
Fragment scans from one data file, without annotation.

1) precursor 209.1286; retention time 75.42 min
209.129	100
